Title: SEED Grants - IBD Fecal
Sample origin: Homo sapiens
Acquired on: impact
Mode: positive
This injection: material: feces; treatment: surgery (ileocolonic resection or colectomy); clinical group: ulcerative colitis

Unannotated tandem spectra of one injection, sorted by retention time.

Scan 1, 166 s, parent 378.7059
# top
243.0877
# high
377.1424 / 172.0850
# mid
359.1405 / 244.1652 / 244.0921 / 233.1641 / 216.0769 / 200.0803 / 198.0649 / 143.1141 / 120.0809

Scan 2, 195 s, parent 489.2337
# top
489.2344
# high
471.2231 / 315.1226 / 297.1125 / 255.1016
# mid
472.2191 / 453.2152 / 430.1891 / 412.1736 / 325.1093 / 298.1134 / 256.1031 / 223.0762 / 219.0647 / 191.0749 / 147.1221 / 130.0952 / 129.1142 / 120.0817 / 113.0703 / 112.0854 / 107.0471
# low
455.1864 / 454.2163 / 429.2058 / 413.1816 / 366.1508 / 349.1447 / 316.1180 / 306.1352 / 299.1255 / 279.1006 / 229.1560 / 215.1366 / 213.0965 / 137.0623

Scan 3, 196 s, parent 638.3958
# top
177.1125 / 133.0849
# high
621.3719 / 602.0150 / 233.1410 / 145.0832 / 89.0593
# mid
622.3694 / 330.1621 / 231.0990 / 221.1389 / 171.1028 / 101.0590

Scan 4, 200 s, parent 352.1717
# top
352.1746
# high
330.1632 / 120.0806
# mid
330.6642 / 308.1487 / 307.1039 / 289.0941 / 277.1227 / 277.0961 / 264.1202 / 263.0794 / 251.0809 / 233.1026 / 233.0690 / 219.0515 / 207.0541 / 189.0728 / 189.0424 / 181.0387 / 167.0654 / 163.0261 / 161.0633 / 145.0174 / 86.0979
# low
333.1190 / 286.1335 / 242.1087 / 157.1314

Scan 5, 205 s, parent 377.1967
# top
377.1984 / 374.6896 / 120.0801
# high
375.1957 / 374.1859 / 361.1796 / 352.6790 / 349.1790 / 317.1577 / 229.1534 / 207.0559 / 189.0749 / 188.0691 / 103.0563 / 86.0949
# mid
120.0477

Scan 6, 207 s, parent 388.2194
# top
361.1835 / 349.1823 / 305.1563 / 261.1296 / 133.0860 / 89.0604
# high
375.1992 / 362.1833 / 331.1696 / 317.1564 / 217.1017 / 191.0721 / 188.0665 / 177.1105 / 145.0867

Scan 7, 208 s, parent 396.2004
# top
396.2012
# high
374.1868
# mid
393.2076 / 374.6904 / 361.1840 / 352.1709 / 349.1862 / 333.1193 / 307.1025 / 305.1538 / 299.1462 / 277.0962 / 271.1196 / 251.0786 / 233.0711 / 207.0541 / 89.0587
# low
330.1578 / 321.1558 / 317.1585 / 308.1477 / 286.1357 / 277.1302 / 272.1239 / 263.0787 / 233.1065 / 189.0778 / 189.0438 / 167.0636 / 163.0274 / 161.0632 / 152.0602 / 133.0877

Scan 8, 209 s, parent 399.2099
# top
399.2082 / 396.7028
# high
397.2050 / 396.1986 / 393.2114 / 374.6903 / 361.1821 / 233.0686 / 207.0555
# mid
374.1846 / 352.1773 / 349.1785 / 277.0964 / 263.0766 / 261.1346 / 251.0819 / 189.0426 / 145.0158 / 133.9685 / 127.0399 / 109.0472 / 89.0624

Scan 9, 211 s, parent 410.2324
# top
405.2106 / 393.2103 / 361.1832 / 349.1845 / 305.1580 / 89.0604
# high
394.2144 / 362.1851 / 350.1826 / 317.1544 / 261.1281 / 145.0850 / 133.0857
# mid
410.2269 / 406.2158 / 375.1994 / 331.1692 / 318.1574 / 306.1566 / 287.1501 / 273.1297 / 215.1370 / 177.1082 / 120.0775

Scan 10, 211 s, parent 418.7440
# top
396.2008 / 393.2092
# high
405.2059 / 396.7039 / 374.1869 / 361.1823 / 349.1845 / 330.1591 / 321.1200 / 317.1565 / 307.1064 / 305.1599 / 294.1584 / 277.0985 / 263.0827 / 261.1317 / 255.1161 / 251.0812 / 233.0681 / 207.0529 / 133.0849 / 89.0592
# mid
397.2002 / 374.6869 / 343.1719 / 237.0624 / 233.1017 / 217.1016 / 189.0446 / 163.0257

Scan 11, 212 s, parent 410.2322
# top
405.2113 / 393.2125 / 361.1848 / 349.1851 / 317.1573 / 305.1577 / 133.0850 / 89.0589
# high
410.2283 / 406.2184 / 394.2184 / 350.1855 / 331.1704 / 261.1291 / 217.1264 / 217.1002 / 177.1105 / 173.0778 / 145.0816 / 120.0783

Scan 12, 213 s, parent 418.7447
# top
396.1975 / 393.2093
# high
406.2190 / 405.2084 / 396.7003 / 374.1893 / 361.1881 / 350.1819 / 349.1852 / 321.1518 / 321.1234 / 317.1596 / 307.1048 / 305.1567 / 294.1547 / 277.1300 / 277.1001 / 263.0772 / 255.1160 / 251.0797 / 233.1438 / 233.0647 / 207.0536 / 189.0460 / 188.0692 / 181.0363 / 173.0809 / 166.1241 / 163.0247 / 161.0659 / 146.0600 / 145.0181 / 133.0849 / 89.0586

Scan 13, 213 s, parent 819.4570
# top
819.4554
# low
136.0781

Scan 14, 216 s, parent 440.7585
# top
437.2374 / 418.2141 / 405.2095 / 393.2106 / 349.1842
# high
418.7161 / 396.2011 / 361.1836 / 331.1773 / 321.1192 / 317.1566 / 307.1027 / 305.1588 / 299.1420 / 286.1382 / 277.0970 / 265.0881 / 261.1293 / 251.0798 / 233.1018 / 233.0675 / 211.0941 / 207.0554 / 183.0771 / 180.0996 / 177.1087 / 144.0770 / 136.0753 / 133.0865 / 89.0583
# mid
263.0819 / 217.1059

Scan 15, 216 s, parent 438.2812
# top
418.2176 / 405.2073 / 393.2072 / 349.1839 / 317.1534 / 277.0947 / 261.1299 / 207.0524 / 136.0757 / 133.0856
# high
418.7109 / 361.1835 / 333.1187 / 305.1603 / 299.1445 / 293.0830 / 263.0776 / 255.1174 / 251.0833 / 233.0653 / 180.1003 / 161.0614 / 132.0800 / 120.0828 / 89.0600

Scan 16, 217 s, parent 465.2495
# top
465.2495
# high
462.7434 / 462.2413
# mid
463.7466 / 463.2436 / 449.2369 / 440.2256 / 437.2368 / 393.2110 / 349.1853
# low
450.2440 / 441.2323 / 440.7297 / 438.2372 / 419.2221 / 418.7135 / 418.2133 / 405.2114 / 375.1952 / 361.1817 / 321.1247 / 317.1592 / 305.1574 / 277.0950 / 261.1299 / 251.0805 / 233.0735 / 207.0540 / 189.0770 / 133.0847 / 89.0578

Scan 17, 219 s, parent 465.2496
# top
465.2501 / 462.2411
# high
462.7421
# mid
463.2435 / 449.2353 / 440.2304 / 437.2360 / 405.2119 / 393.2090 / 349.1838 / 133.0850 / 89.0599
# low
463.7399 / 441.2400 / 440.7296 / 438.2458 / 394.2115 / 361.1790 / 350.1895 / 343.1698 / 321.1252 / 307.1080 / 305.1590 / 289.0943 / 277.0957 / 263.0807 / 261.1324 / 251.0802 / 233.0712 / 217.1072 / 207.0530 / 189.0424 / 181.0391

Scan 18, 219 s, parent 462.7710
# top
449.2360 / 440.7274 / 440.2258 / 437.2350 / 405.2103 / 393.2096 / 349.1817 / 277.0950
# high
439.1877 / 438.2575 / 418.7211 / 396.2030 / 395.1628 / 361.1732 / 330.1629 / 321.6591 / 317.1587 / 305.1574 / 287.1281 / 277.1327 / 233.0722 / 217.1073 / 207.0516 / 189.0433 / 180.1031 / 177.1087 / 133.0841 / 89.0588

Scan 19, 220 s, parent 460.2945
# top
449.2445 / 440.2238 / 437.2356 / 393.2136 / 251.0818 / 180.1008 / 133.0843
# high
440.7284 / 435.1403 / 418.7185 / 405.2204 / 387.6927 / 361.1754 / 349.1853 / 343.1685 / 305.1516 / 290.1042 / 277.1017 / 233.0689 / 207.0545 / 189.0449 / 177.1113 / 89.0602

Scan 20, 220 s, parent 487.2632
# top
487.2625
# high
484.7562 / 484.2533
# mid
485.2592 / 462.2395 / 449.2381 / 393.2099 / 349.1837
# low
481.2762 / 462.7485 / 438.2343 / 437.2376 / 406.2201 / 405.2104 / 377.1585 / 361.1799 / 359.1519 / 352.1739 / 350.1786 / 343.1515 / 330.1672 / 305.1609 / 277.0968 / 261.1301 / 233.0701 / 217.1078 / 207.0516 / 133.0854 / 89.0621 / 86.0966

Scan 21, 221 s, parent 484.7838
# top
481.2617 / 462.2425 / 449.2379 / 437.2401 / 405.2077 / 393.2088 / 349.1837
# high
463.2421 / 462.7420 / 450.2408 / 440.7293 / 440.2281 / 394.2148 / 361.1843 / 343.1702 / 321.1223 / 317.1574 / 305.1577 / 277.0952 / 261.1284 / 251.0832 / 233.0691 / 217.1050 / 207.0544 / 180.1030 / 177.1125 / 133.0852 / 89.0609

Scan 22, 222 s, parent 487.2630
# top
487.2625
# high
484.7563 / 484.2546
# mid
485.2559 / 481.2598 / 462.2403 / 449.2367 / 437.2357 / 405.2060 / 393.2108 / 349.1827
# low
485.7590 / 482.2669 / 463.2433 / 462.7399 / 438.2370 / 394.2169 / 361.1828 / 321.1250 / 317.1589 / 305.1595 / 277.0964 / 263.0793 / 261.1317 / 251.0817 / 233.0704 / 207.0528 / 189.0436 / 177.1103 / 163.0251 / 144.0767 / 133.0853 / 89.0592

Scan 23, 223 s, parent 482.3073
# top
462.7470 / 462.2441 / 449.2417 / 437.2372 / 405.2126 / 393.2079 / 361.1877 / 349.1862 / 180.1000 / 120.0812 / 89.0607
# high
261.1327 / 251.0875 / 133.0861

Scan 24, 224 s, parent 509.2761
# top
509.2762
# high
506.7708 / 506.2675
# mid
507.2739
# low
507.7693 / 494.2630 / 493.2663 / 484.7551 / 484.2523 / 481.2647 / 450.2374 / 449.2377 / 438.2419 / 437.2340 / 405.2127 / 394.2126 / 393.2116 / 361.1859 / 349.1831 / 321.1206 / 317.1532 / 305.1561 / 277.0956 / 263.1377 / 261.1339 / 251.0824 / 233.0670 / 207.0543 / 133.0860 / 89.0586

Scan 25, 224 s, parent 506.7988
# top
493.2615 / 484.7580 / 484.2534 / 481.2640 / 449.2365 / 437.2359 / 405.2096 / 393.2111 / 349.1852 / 133.0844 / 89.0588
# high
450.2358 / 394.2148 / 361.1838 / 305.1602 / 277.0958 / 261.1322 / 251.0750 / 189.0462 / 177.1114 / 145.0864 / 144.0750 / 120.0773

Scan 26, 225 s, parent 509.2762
# top
509.2766
# high
506.7682 / 506.2661
# mid
507.2697 / 481.2631 / 437.2339
# low
507.7747 / 494.2675 / 493.2614 / 484.7543 / 484.2513 / 450.2441 / 449.2382 / 405.2084 / 393.2065 / 349.1836 / 321.1228 / 307.1046 / 305.1566 / 277.0928 / 261.1260 / 251.0798 / 233.0694 / 207.0572 / 177.1132 / 133.0866 / 120.0799 / 89.0590 / 86.0966

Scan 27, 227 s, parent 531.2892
# top
531.2885
# high
528.2792
# mid
529.2836 / 528.7809 / 437.2343
# low
529.7829 / 525.2842 / 506.7654 / 506.2650 / 494.2775 / 493.2577 / 484.2452 / 482.2632 / 481.2643 / 449.2376 / 438.2385 / 419.2212 / 405.2092 / 394.2112 / 393.2085 / 349.1827 / 305.1559 / 261.1310 / 251.0802 / 217.1056 / 207.0556 / 144.0760 / 133.0836 / 89.0604

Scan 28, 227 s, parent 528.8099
# top
525.2880 / 506.2692 / 493.2620 / 481.2613 / 449.2360 / 437.2370 / 393.2105 / 349.1853 / 133.0846 / 89.0585
# high
507.2737 / 506.7733 / 482.2641 / 438.2409 / 405.2131 / 387.6951 / 361.1823 / 350.1845 / 317.1480 / 305.1541 / 277.0988 / 263.0836 / 261.1293 / 251.0808 / 233.0676 / 221.1375 / 177.1092

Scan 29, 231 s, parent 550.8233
# top
537.2872 / 481.2654 / 177.1097 / 133.0852 / 89.0599
# high
528.2737 / 493.2601 / 449.2400 / 437.2385 / 393.1996 / 371.1304 / 349.1840 / 261.1277 / 180.1019 / 146.0901

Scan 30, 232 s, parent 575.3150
# top
575.3156
# high
572.3073
# mid
573.3118 / 572.8085
# low
573.7994 / 570.3200 / 569.3176 / 550.7927 / 550.2956 / 537.2938 / 526.2958 / 525.2888 / 493.2668 / 481.2574 / 449.2393 / 437.2379 / 405.2136 / 393.2084 / 375.1999 / 349.1783 / 305.1537 / 261.1284 / 180.1029 / 177.1117 / 144.0743 / 133.0867 / 89.0625

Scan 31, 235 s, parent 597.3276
# top
597.3284
# high
594.3168
# mid
595.3215 / 594.8195 / 525.2849 / 215.1398 / 201.1231 / 133.0840 / 89.0583
# low
581.3113 / 481.2592 / 177.1152

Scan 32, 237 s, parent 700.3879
# top
700.3844
# high
697.3770 / 133.0844
# mid
697.8771 / 696.8648 / 393.2058 / 89.0586
# low
698.3759 / 525.2846 / 481.2594 / 229.1553 / 178.1158 / 177.1105 / 134.0874

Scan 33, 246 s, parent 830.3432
# top
303.1703 / 180.1019
# high
304.1732
# mid
529.1768 / 528.1786 / 404.0968 / 403.0981 / 181.1053
# low
391.0910 / 138.0919 / 124.0754

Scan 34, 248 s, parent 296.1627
# top
285.1598 / 124.0753
# high
270.1335 / 225.1387 / 212.1272 / 211.1204 / 164.0698 / 136.0749 / 125.0809 / 110.0594
# mid
286.1602 / 284.1483 / 283.1441 / 282.1385 / 271.1399 / 269.1304 / 265.1328 / 239.1544 / 226.1464 / 224.1310 / 210.1129 / 197.1045 / 132.0816 / 96.0797

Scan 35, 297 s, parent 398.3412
# top
398.3433
# low
396.3282 / 98.0955

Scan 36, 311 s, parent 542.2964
# top
162.1127
# high
483.2151 / 355.2627
# mid
488.2750 / 447.2408 / 426.1857 / 356.2707 / 353.2480 / 335.2342 / 307.2458 / 163.1146 / 145.0996

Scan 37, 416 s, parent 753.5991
# top
359.2939
# high
360.2988 / 163.1477
# mid
342.2890 / 341.2884 / 324.2771 / 323.2746 / 303.2347 / 289.2197 / 263.2041 / 249.1877 / 245.2239 / 235.1674 / 209.1541 / 195.1367 / 191.1830 / 189.1614 / 181.1198 / 177.1649 / 151.1493 / 149.1332 / 135.1178
# low
250.1852

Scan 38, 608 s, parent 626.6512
# top
624.0336 / 623.0310
# high
541.0072
# mid
625.0362 / 622.0344 / 559.0206 / 542.0084 / 540.0051 / 478.9870 / 331.9531 / 190.9024
# low
560.0109 / 476.0026 / 456.9868 / 455.9918 / 393.9703 / 329.9670 / 292.9235

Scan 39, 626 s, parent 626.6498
# top
624.0346 / 623.0311
# high
541.0077
# mid
625.0416 / 622.0270 / 559.0244 / 542.0142 / 540.0055 / 478.9918 / 477.9872 / 413.9778 / 190.9011
# low
560.0142 / 476.9990 / 475.9940 / 457.9895 / 456.9894 / 415.9694 / 414.9811 / 393.9673 / 351.9616 / 331.9510 / 309.9532

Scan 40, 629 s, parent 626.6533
# top
624.0330 / 623.0315
# high
541.0068
# mid
625.0345 / 560.0193 / 559.0220 / 542.0125 / 478.9883 / 475.9919 / 190.9008
# low
622.0442 / 622.0003 / 539.9971 / 477.9960 / 476.9830 / 456.9912 / 416.9761 / 395.9701 / 394.9800 / 393.9719 / 374.9682 / 352.9590 / 311.9460 / 288.9534

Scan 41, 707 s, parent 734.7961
# top
226.9503
# high
158.9644
# mid
362.9197 / 298.9758 / 294.9361 / 227.9518 / 156.9874 / 90.9765
